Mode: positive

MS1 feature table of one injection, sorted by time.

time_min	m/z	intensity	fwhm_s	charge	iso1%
3.49	374.840	1.1e1	8	-	-
3.50	378.838	1.4e1	5	-	-
3.50	187.923	1.3e1	12	-	-
3.50	109.969	1.2e1	15	-	-
3.50	159.968	9.1e0	14	-	-
3.50	377.839	8.1e0	14	-	-
3.52	178.990	2.2e1	12	-	-
3.52	155.973	1.1e1	14	-	-
3.52	447.776	6.1e0	8	-	-
3.54	156.983	2.1e1	13	-	-
3.55	118.962	1.3e1	16	-	-
3.55	102.509	1.2e1	13	-	-
3.55	121.956	5.1e0	7	-	-
3.57	302.846	1.3e1	16	-	-
3.57	211.433	7.1e0	8	-	-
3.57	201.000	6.1e0	6	-	-
3.59	257.847	6.1e0	10	-	-
3.59	100.208	5.1e0	7	-	-
3.61	100.960	1.8e1	12	-	-
3.61	161.974	1.1e1	10	-	-
3.61	298.081	9.1e0	8	-	-
3.61	181.928	8.1e0	10	-	-
3.61	100.720	6.1e0	10	-	-
3.62	267.894	1.7e1	16	-	-
3.62	124.959	1.5e1	15	-	-
3.62	189.925	1.1e1	6	-	-
3.62	184.922	9.1e0	7	-	-
3.64	149.941	1.1e1	6	-	-
3.64	185.927	1.1e1	8	-	-
3.66	383.842	1.4e1	7	-	-
3.66	223.986	1.2e1	11	-	-
3.67	297.078	2.2e1	16	-	-
3.69	153.956	1.2e1	11	-	-
3.72	157.999	2.4e1	9	-	-
3.72	187.928	1.6e1	10	-	-
3.72	130.050	9.1e0	8	-	-
3.74	103.965	9.1e0	6	-	-
3.76	128.952	2.7e1	102	-	-
3.76	297.084	1.9e1	7	-	-
3.81	694.263	1.7e1	7	-	-
3.84	497.990	2.3e1	4	-	-
3.91	378.837	1.0e1	11	-	-
3.93	155.968	1.3e1	5	-	-
3.95	185.985	2.0e1	14	-	-
3.96	278.035	2.5e1	10	-	-
3.98	114.970	2.3e1	4	-	-
3.98	129.055	7.1e0	9	-	-
4.00	217.990	2.4e1	4	-	-
4.00	373.114	1.9e1	4	-	-
4.03	100.957	1.9e1	14	-	-
4.03	386.839	1.8e1	7	-	-
4.03	126.966	1.3e1	6	-	-
4.03	128.036	8.1e0	8	-	-
4.05	142.988	2.4e1	8	-	-
4.05	158.002	1.2e1	11	-	-
4.05	109.513	7.1e0	13	-	-
4.06	297.083	2.4e1	24	-	-
4.06	128.951	2.2e1	9	-	-
4.06	302.855	1.4e1	7	-	-
4.08	100.962	1.7e1	11	-	-
4.10	384.834	1.5e1	6	-	-
4.10	153.960	1.5e1	14	-	-
4.10	184.924	1.4e1	12	-	-
4.10	341.813	9.2e0	7	-	-
4.12	124.958	1.6e1	23	-	-
4.12	243.881	1.4e1	7	-	-
4.12	118.963	1.3e1	13	-	-
4.13	344.806	6.1e0	9	-	-
4.15	109.972	1.4e1	12	-	-
4.17	1343.354	1.9e1	10	-	-
4.17	308.884	5.1e0	10	-	-
4.18	142.992	1.8e1	8	-	-
4.18	153.956	1.8e1	7	-	-
4.18	281.049	1.8e1	15	-	-
4.18	108.516	1.2e1	31	-	-
4.18	145.053	1.2e1	7	-	-
4.20	298.079	8.1e0	9	-	-
4.22	807.345	2.5e1	6	-	-
4.22	119.959	2.0e1	50	-	-
4.22	383.843	1.6e1	13	-	-
4.22	159.964	1.1e1	11	-	-
4.23	130.969	2.5e1	4	-	-
4.23	112.017	2.2e1	8	-	-
4.23	153.962	1.4e1	16	-	-
4.25	125.963	2.6e1	11	-	-
4.25	178.991	2.4e1	14	-	-
4.25	386.846	1.1e1	11	-	-
4.27	377.038	2.3e1	8	-	-
4.27	187.924	2.2e1	27	-	-
4.29	145.048	2.7e1	4	-	-
4.29	109.028	2.6e1	5	-	-
4.29	339.818	9.1e0	11	-	-
4.34	147.937	1.6e1	8	-	-
4.35	297.080	2.3e1	27	-	-
4.35	757.228	2.2e1	5	-	-
4.39	159.962	1.5e1	9	-	-
4.39	155.970	1.2e1	11	-	-
4.39	184.930	9.1e0	13	-	-
4.39	100.085	4.1e0	6	-	-
4.40	112.958	2.5e1	26	-	-
4.40	135.971	2.4e1	53	-	-
4.40	110.978	1.2e1	7	-	-
4.40	376.843	8.1e0	6	-	-
4.40	128.034	6.1e0	6	-	-
4.44	382.835	1.4e1	13	-	-
4.46	384.842	1.4e1	6	-	-
4.47	153.959	1.4e1	6	-	-
4.47	267.901	1.1e1	8	-	-
4.49	108.962	2.1e1	69	-	-
4.49	100.960	2.1e1	16	-	-
4.49	512.201	2.0e1	4	-	-
4.49	156.964	1.9e1	6	-	-
4.49	158.002	1.7e1	17	-	-
4.49	223.990	9.1e0	12	-	-
4.51	185.927	1.7e1	21	-	-
4.51	304.981	1.3e1	6	-	-
4.52	153.130	8.1e0	6	-	-
4.54	112.015	2.1e1	5	-	-
4.56	926.391	2.4e1	8	-	-
4.56	187.926	1.7e1	19	-	-
4.56	236.944	1.7e1	6	-	-
4.56	380.844	1.5e1	13	-	-
4.56	176.967	1.3e1	6	-	-
4.59	391.274	1.2e1	6	-	-
4.61	927.400	1.1e1	7	-	-
4.61	202.426	6.1e0	5	-	-
4.64	100.957	2.5e1	24	-	-
4.64	102.508	2.0e1	19	-	-
4.64	281.051	1.6e1	8	-	-
4.64	259.855	9.1e0	8	-	-
4.66	182.966	2.7e1	12	-	-
4.66	114.969	2.6e1	9	-	-
4.66	297.077	2.1e1	10	-	-
4.66	153.960	1.8e1	16	-	-
4.66	179.070	7.1e0	5	-	-
4.68	243.883	1.1e1	5	-	-
4.68	313.896	1.0e1	7	-	-
4.69	207.066	2.5e1	11	-	-
4.69	188.975	7.1e0	16	-	-
4.71	185.924	2.3e1	22	-	-
4.71	126.968	1.4e1	22	-	-
4.71	149.936	1.4e1	14	-	-
4.71	110.978	9.0e0	6	-	-
4.71	337.819	6.1e0	11	-	-
4.73	158.000	1.8e1	8	-	-
4.73	380.832	1.0e1	11	-	-
4.73	201.009	8.1e0	7	-	-
4.73	121.957	4.3e0	6	-	-
4.74	231.051	1.9e1	18	-	-
4.74	155.004	1.7e1	14	-	-
4.74	159.967	1.6e1	11	-	-
4.74	223.066	1.2e1	9	-	-
4.74	299.069	6.1e0	8	-	-
4.76	185.986	2.6e1	43	-	-
4.76	127.038	2.1e1	5	-	-
4.76	109.971	1.5e1	9	-	-
4.76	156.992	8.6e0	7	-	-
4.76	118.961	7.7e0	7	-	-
4.78	178.989	2.4e1	32	-	-
4.81	178.994	2.2e1	7	-	-
4.81	113.937	8.1e0	9	-	-
4.81	256.855	8.1e0	10	-	-
4.81	149.020	6.1e0	11	-	-
4.83	124.963	1.4e1	20	-	-
4.83	153.124	9.1e0	5	-	-
4.83	208.939	5.1e0	6	-	-
4.85	184.925	2.0e1	10	-	-
4.85	103.964	7.1e0	9	-	-
4.86	224.066	2.3e1	6	-	-
4.86	298.854	1.3e1	8	-	-
4.86	189.923	1.2e1	6	-	-
4.86	108.516	1.1e1	20	-	-
4.86	211.427	1.0e1	22	-	-
4.88	382.838	1.6e1	7	-	-
4.88	118.961	1.3e1	8	-	-
4.88	109.513	9.1e0	18	-	-
4.93	373.065	2.6e1	6	-	-
4.93	391.281	1.2e1	14	-	-
4.95	109.970	1.6e1	8	-	-
4.95	223.060	1.5e1	11	-	-
4.97	155.002	1.5e1	6	-	-
4.98	297.083	2.0e1	21	-	-
4.98	116.967	1.4e1	6	-	-
4.98	380.843	1.3e1	13	-	-
5.00	187.923	2.0e1	13	-	-
5.00	135.968	1.7e1	7	-	-
5.00	153.958	1.6e1	10	-	-
5.00	110.977	1.2e1	8	-	-
5.02	117.931	1.4e1	12	-	-
5.03	241.887	1.0e1	9	-	-
5.05	231.050	1.1e1	6	-	-
5.07	119.960	2.1e1	31	-	-
5.07	102.506	1.4e1	36	-	-
5.10	159.959	1.3e1	8	-	-
5.12	181.923	1.3e1	15	-	-
5.14	178.991	2.1e1	8	-	-
5.14	481.184	2.0e1	4	-	-
5.14	184.927	1.8e1	9	-	-
5.14	102.957	1.0e1	7	-	-
5.14	377.832	8.1e0	11	-	-
5.14	378.838	7.1e0	6	-	-
5.15	559.199	2.7e1	5	-	-
5.15	539.108	2.5e1	9	-	-
5.15	184.920	1.4e1	9	-	-
5.17	124.958	1.7e1	13	-	-
5.19	100.961	2.4e1	5	-	-
5.19	145.926	2.4e1	14	-	-
5.19	147.951	1.4e1	8	-	-
5.19	153.126	1.1e1	13	-	-
5.19	223.063	1.0e1	7	-	-
5.20	156.990	2.1e1	21	-	-
5.20	127.039	1.8e1	12	-	-
5.20	108.906	1.1e1	6	-	-
5.20	124.961	1.1e1	10	-	-
5.22	142.962	1.9e1	13	-	-
5.22	128.030	1.0e1	8	-	-
5.24	764.331	2.0e1	9	-	-
5.24	463.168	1.4e1	6	-	-
5.24	386.846	1.0e1	13	-	-
5.24	156.962	7.6e0	8	-	-
5.25	135.968	2.0e1	10	-	-
5.25	207.062	1.2e1	9	-	-
5.27	105.033	2.5e1	6	-	-
5.27	313.908	1.8e1	12	-	-
5.27	223.995	1.1e1	10	-	-
5.29	453.070	1.0e1	8	-	-
5.29	100.150	8.1e0	10	-	-
5.31	155.003	2.2e1	34	-	-
5.32	359.971	1.7e1	4	-	-
5.32	236.166	1.1e1	8	-	-
5.32	183.924	1.0e1	13	-	-
5.34	108.515	1.6e1	15	-	-
5.34	281.051	1.5e1	7	-	-
5.34	144.961	1.4e1	12	-	-
5.34	195.916	1.2e1	17	-	-
5.36	158.005	1.5e1	9	-	-
5.36	149.929	1.4e1	9	-	-
5.37	267.897	2.3e1	9	-	-
5.37	118.963	1.5e1	17	-	-
5.37	298.083	1.3e1	7	-	-
5.39	185.921	1.7e1	10	-	-
5.39	116.973	1.4e1	10	-	-
5.39	265.892	1.0e1	7	-	-
5.39	161.969	9.9e0	13	-	-
5.41	135.971	2.4e1	19	-	-
5.41	178.989	2.3e1	15	-	-
5.41	149.986	6.1e0	8	-	-
5.42	302.858	1.7e1	14	-	-
5.42	153.960	1.6e1	33	-	-
5.42	110.977	1.2e1	13	-	-
5.44	119.957	2.7e1	11	-	-
5.44	185.987	2.5e1	8	-	-
5.46	577.170	2.2e1	4	-	-
5.46	184.927	1.6e1	6	-	-
5.46	243.884	1.4e1	14	-	-
5.46	553.238	8.1e0	9	-	-
5.46	128.032	8.1e0	7	-	-
5.46	109.512	7.5e0	10	-	-
5.48	128.951	2.6e1	12	-	-
5.48	100.473	1.0e1	9	-	-
5.48	384.843	1.0e1	6	-	-
5.48	220.437	4.1e0	7	-	-
5.49	391.276	1.4e1	12	-	-
5.49	155.970	1.2e1	11	-	-
5.49	100.223	8.1e0	7	-	-
5.51	297.081	2.1e1	30	-	-
5.51	111.970	1.3e1	17	-	-
5.51	245.886	9.1e0	11	-	-
5.53	142.989	2.6e1	9	-	-
5.53	113.937	1.1e1	7	-	-
5.53	245.880	1.1e1	8	-	-
5.54	184.921	1.6e1	7	-	-
5.54	149.938	1.5e1	17	-	-
5.54	126.970	1.4e1	9	-	-
5.54	116.966	1.4e1	8	-	-
5.54	179.066	7.1e0	9	-	-
5.56	102.508	1.6e1	10	-	-
5.56	223.992	1.4e1	12	-	-
5.56	386.840	8.1e0	7	-	-
5.56	202.924	6.1e0	9	-	-
5.56	256.856	5.1e0	7	-	-
5.58	211.926	6.1e0	7	-	-
5.60	267.892	1.6e1	11	-	-
5.61	223.065	8.1e0	6	-	-
5.61	446.768	7.1e0	5	-	-
5.63	124.958	2.1e1	14	-	-
5.63	158.004	1.7e1	21	-	-
5.65	298.856	1.6e1	11	-	-
5.65	186.919	1.1e1	10	-	-
5.65	100.855	7.3e0	8	-	-
5.65	281.883	4.1e0	10	-	-
5.66	119.959	1.9e1	17	-	-
5.66	293.882	1.3e1	8	-	-
5.66	275.887	1.0e1	9	-	-
5.68	127.964	8.1e0	9	-	-
5.68	179.992	7.1e0	7	-	-
5.70	100.957	2.4e1	18	-	-
5.70	159.966	2.1e1	29	-	-
5.70	255.852	6.1e0	12	-	-
5.71	145.927	2.3e1	9	-	-
5.73	142.964	1.8e1	13	-	-
5.73	207.156	1.7e1	7	-	-
5.73	127.039	1.1e1	6	-	-
5.75	187.922	2.5e1	16	-	-
5.75	304.855	1.7e1	6	-	-
5.75	306.878	1.6e1	11	-	-
5.75	243.887	1.3e1	7	-	-
5.75	146.958	8.7e0	14	-	-
5.77	101.095	1.0e1	13	-	-
5.77	189.927	9.1e0	9	-	-
5.77	109.514	8.1e0	14	-	-
5.77	263.899	6.1e0	10	-	-
5.77	109.031	5.1e0	10	-	-
5.78	242.886	5.1e0	8	-	-
5.80	156.967	1.3e1	8	-	-
5.80	329.830	1.1e1	7	-	-
5.80	383.833	8.1e0	10	-	-
5.82	111.520	1.5e1	15	-	-
5.82	165.988	8.1e0	13	-	-
5.82	223.983	7.3e0	17	-	-
5.83	124.960	1.6e1	15	-	-
5.83	181.923	1.5e1	11	-	-
5.85	184.924	1.8e1	14	-	-
5.85	116.972	1.6e1	13	-	-
5.85	236.165	1.5e1	11	-	-
5.85	144.965	7.1e0	12	-	-
5.87	185.920	1.7e1	14	-	-
5.87	243.882	1.7e1	8	-	-
5.87	301.852	1.3e1	17	-	-
5.87	103.964	1.2e1	6	-	-
5.87	100.260	7.1e0	6	-	-
5.88	127.036	1.4e1	9	-	-
5.88	299.072	9.1e0	8	-	-
5.88	245.887	7.1e0	10	-	-
5.90	185.983	2.4e1	13	-	-
5.90	308.882	7.1e0	8	-	-
5.90	208.939	7.1e0	6	-	-
5.90	439.746	5.1e0	10	-	-
5.92	158.002	1.5e1	16	-	-
5.92	113.016	7.1e0	8	-	-
5.94	391.290	1.4e1	7	-	-
5.94	211.434	9.1e0	11	-	-
5.94	195.996	7.1e0	15	-	-
5.95	384.835	1.2e1	7	-	-
5.95	133.931	7.1e0	7	-	-
5.97	211.429	7.1e0	9	-	-
5.99	119.959	2.3e1	14	-	-
5.99	155.968	1.1e1	9	-	-
6.00	298.858	1.4e1	8	-	-
6.00	102.093	5.1e0	7	-	-
6.02	184.927	1.8e1	28	-	-
6.02	118.957	1.1e1	12	-	-
6.02	176.959	7.9e0	19	-	-
6.02	102.013	7.1e0	9	-	-
6.04	149.930	1.6e1	13	-	-
6.04	144.958	7.2e0	7	-	-
6.05	178.992	2.7e1	51	-	-
6.05	100.958	2.2e1	9	-	-
6.05	391.277	1.5e1	17	-	-
6.05	335.058	1.4e1	7	-	-
6.05	548.034	1.4e1	5	-	-
6.05	128.029	1.0e1	16	-	-
6.07	145.048	2.4e1	5	-	-
6.07	135.971	2.4e1	38	-	-
6.07	127.039	1.9e1	8	-	-
6.07	313.905	1.2e1	7	-	-
6.09	181.922	1.4e1	8	-	-
6.09	236.936	1.1e1	8	-	-
6.09	201.012	7.1e0	6	-	-
6.11	110.974	1.5e1	9	-	-
6.12	294.863	6.7e0	8	-	-
6.14	128.950	2.7e1	10	-	-
6.14	100.973	1.3e1	7	-	-
6.16	211.426	1.4e1	6	-	-
6.16	313.901	1.2e1	5	-	-
6.16	236.942	1.1e1	9	-	-
6.17	543.200	2.3e1	4	-	-
6.17	267.893	1.9e1	9	-	-
6.17	146.958	1.3e1	28	-	-
6.17	268.893	1.2e1	6	-	-
6.17	102.010	1.0e1	33	-	-
6.19	100.955	2.5e1	7	-	-
6.19	142.992	2.5e1	28	-	-
6.19	156.968	1.4e1	10	-	-
6.19	111.971	1.1e1	12	-	-
6.19	201.004	1.0e1	6	-	-
6.21	147.943	2.7e1	15	-	-
6.21	135.971	2.6e1	7	-	-
6.21	298.862	1.4e1	12	-	-
6.21	155.970	1.4e1	6	-	-
6.21	165.983	1.1e1	19	-	-
6.21	103.961	8.0e0	8	-	-
6.24	149.934	2.4e1	6	-	-
6.28	302.852	1.6e1	14	-	-
6.28	223.986	1.4e1	4	-	-
6.28	263.899	5.1e0	9	-	-
6.29	304.855	1.8e1	21	-	-
6.29	186.921	1.4e1	8	-	-
6.29	296.876	1.1e1	9	-	-
6.29	252.859	1.0e1	13	-	-
